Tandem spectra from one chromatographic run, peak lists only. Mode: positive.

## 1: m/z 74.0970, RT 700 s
high | 74.097
mid | 56.050
low | 57.034, 57.071, 58.066, 59.074

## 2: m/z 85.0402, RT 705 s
high | 58.066, 68.050, 85.040
mid | 57.045
low | 56.050

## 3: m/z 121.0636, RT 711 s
high | 81.045, 121.064
low | 53.039, 54.035, 68.050, 80.037, 80.050, 93.045, 93.070, 94.048, 94.053, 94.065, 106.040, 106.053

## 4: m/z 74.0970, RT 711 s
high | 74.097
mid | 56.050
low | 57.034, 57.071, 58.066, 59.074

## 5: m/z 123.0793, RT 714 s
high | 82.053
mid | 95.050, 123.079
low | 54.035, 67.055, 80.050, 81.045, 96.056, 96.064, 96.081

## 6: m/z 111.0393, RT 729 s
high | 88.005, 97.010
low | 57.935, 78.999, 98.962, 100.014, 106.015

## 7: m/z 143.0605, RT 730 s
high | 118.967, 119.968
mid | 59.931, 60.931, 60.939, 100.957, 116.952, 117.960, 119.975, 127.968, 134.962
low | 55.055, 60.958, 120.024

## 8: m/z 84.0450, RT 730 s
high | 84.045
mid | 56.050

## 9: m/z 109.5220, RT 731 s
high | 87.004
mid | 77.999, 96.010
low | 72.938, 86.007, 90.948, 98.014

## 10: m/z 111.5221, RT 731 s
high | 88.005, 89.002, 97.010, 98.008
low | 57.935, 71.884, 78.999, 98.962, 100.012, 106.015

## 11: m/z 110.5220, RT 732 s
high | 87.004, 88.005, 97.010
mid | 77.999, 96.010, 99.014
low | 57.936, 72.938, 78.999, 90.948, 98.961, 106.015

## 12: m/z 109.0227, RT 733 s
high | 86.007, 98.014
mid | 71.941, 74.998, 77.002, 95.012
low | 65.993, 67.055, 70.942, 84.003, 88.953, 89.009, 109.023

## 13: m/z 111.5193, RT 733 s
high | 88.005, 89.002, 97.010, 98.008
mid | 78.999, 100.011
low | 57.936, 59.931, 70.066, 77.013, 79.997, 91.007, 98.962, 106.015

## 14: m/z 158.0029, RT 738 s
high | 78.998, 97.008, 106.992, 125.003
mid | 120.024, 130.008, 148.018
low | 60.987, 74.938, 102.013, 102.092, 112.112, 115.964, 158.003

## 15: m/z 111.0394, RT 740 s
high | 88.005, 97.010
mid | 78.999, 87.005
low | 56.966, 57.935, 77.999, 96.009, 99.013, 106.015

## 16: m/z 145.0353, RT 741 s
high | 62.930, 121.966, 122.019
mid | 97.008, 103.956, 145.035
low | 60.987, 78.998, 80.940, 99.044, 104.009, 131.962, 140.030

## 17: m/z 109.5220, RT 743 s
high | 87.004
mid | 77.999, 96.010
low | 72.938, 86.007, 90.948

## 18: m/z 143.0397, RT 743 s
high | 97.008, 120.024, 138.034
mid | 56.943, 57.943, 60.987, 72.938, 73.938, 78.998, 102.013, 113.964, 114.965, 118.968
low | 69.034

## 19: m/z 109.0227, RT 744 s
high | 86.007
mid | 74.998, 77.002, 95.012, 98.014
low | 70.942, 71.941, 84.003, 87.004, 88.953, 109.023

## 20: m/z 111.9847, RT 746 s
high | 89.002, 98.008
mid | 70.942, 70.958, 88.005
low | 55.935, 79.997, 84.081, 88.953, 88.969, 97.010, 101.011, 107.013

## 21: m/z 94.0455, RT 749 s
high | 71.030
mid | 62.024, 80.035
low | 53.019, 53.039, 82.014, 83.038

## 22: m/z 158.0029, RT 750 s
high | 78.998, 97.008, 106.992, 125.003
mid | 120.024, 130.008, 148.018
low | 53.940, 55.935, 74.938, 102.092, 111.968, 115.964, 158.003

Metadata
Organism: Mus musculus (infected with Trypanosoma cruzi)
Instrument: Q Exactive
Study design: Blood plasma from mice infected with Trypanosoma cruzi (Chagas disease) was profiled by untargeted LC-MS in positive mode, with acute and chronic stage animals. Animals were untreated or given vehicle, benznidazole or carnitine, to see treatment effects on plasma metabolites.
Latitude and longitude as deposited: 35.19 N, 97.44 W
Method: polar C18, positive mode, Q Exactive
Extract: methanol (100%)
Treatment: untreated
Health: chronic Chagas disease
Material: blood plasma
Dataset: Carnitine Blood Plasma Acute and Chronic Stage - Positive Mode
